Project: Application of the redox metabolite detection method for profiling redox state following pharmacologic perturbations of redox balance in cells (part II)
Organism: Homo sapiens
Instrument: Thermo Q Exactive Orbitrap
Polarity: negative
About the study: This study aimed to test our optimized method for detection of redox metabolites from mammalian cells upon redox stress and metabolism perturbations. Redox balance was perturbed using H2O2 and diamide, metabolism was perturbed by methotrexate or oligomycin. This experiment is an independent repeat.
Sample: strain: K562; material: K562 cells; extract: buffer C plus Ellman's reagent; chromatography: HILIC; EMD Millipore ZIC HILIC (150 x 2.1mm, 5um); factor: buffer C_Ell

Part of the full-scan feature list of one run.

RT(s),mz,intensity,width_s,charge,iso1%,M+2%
372,280.044,1.1e5,15,1,19,-
372,190.010,9.4e4,13,-,-,-
372,88.004,9.4e4,22,-,-,-
372,105.019,8.2e4,28,-,-,-
372,250.034,7.5e4,16,-,-,-
372,193.024,7.5e4,19,-,-,-
372,213.117,6.6e4,15,-,-,-
372,355.111,6.2e4,11,-,-,-
374,342.097,4.3e5,14,2,37,-
374,145.014,2.6e5,26,-,-,-
374,135.045,7.8e4,22,-,-,-
374,210.039,6.5e4,17,-,-,-
375,685.205,5.2e5,14,1,35,12
376,146.966,4.5e5,11,-,-,-
376,148.063,1.3e5,15,-,-,-
376,183.987,1.2e5,15,-,-,-
376,525.119,1.2e5,25,1,22,-
376,213.997,8.2e4,13,-,-,-
376,234.995,6.3e4,8,-,-,-
377,396.088,7.0e4,9,-,-,-
378,213.013,7.1e5,15,-,-,-
378,333.092,4.6e5,13,1,20,-
378,253.032,2.1e5,17,-,-,-
378,411.128,1.5e5,12,-,-,-
378,501.925,9.3e4,11,-,-,-
378,302.060,8.7e4,6,-,-,-
378,239.078,6.7e4,35,-,-,-
378,273.076,6.0e4,12,-,-,-
380,301.042,1.2e5,13,-,-,-
381,181.072,2.3e5,11,-,-,-
381,364.038,2.2e5,6,-,-,-
381,409.110,1.5e5,8,-,-,-
381,579.001,1.4e5,13,-,-,-
381,268.044,1.4e5,16,-,-,-
381,116.035,1.3e5,9,-,-,-
381,352.214,1.1e5,23,-,-,-
381,449.969,9.5e4,3,-,-,-
381,289.102,8.9e4,9,-,-,-
381,320.082,8.6e4,3,-,-,-
381,368.108,8.4e4,5,-,-,-
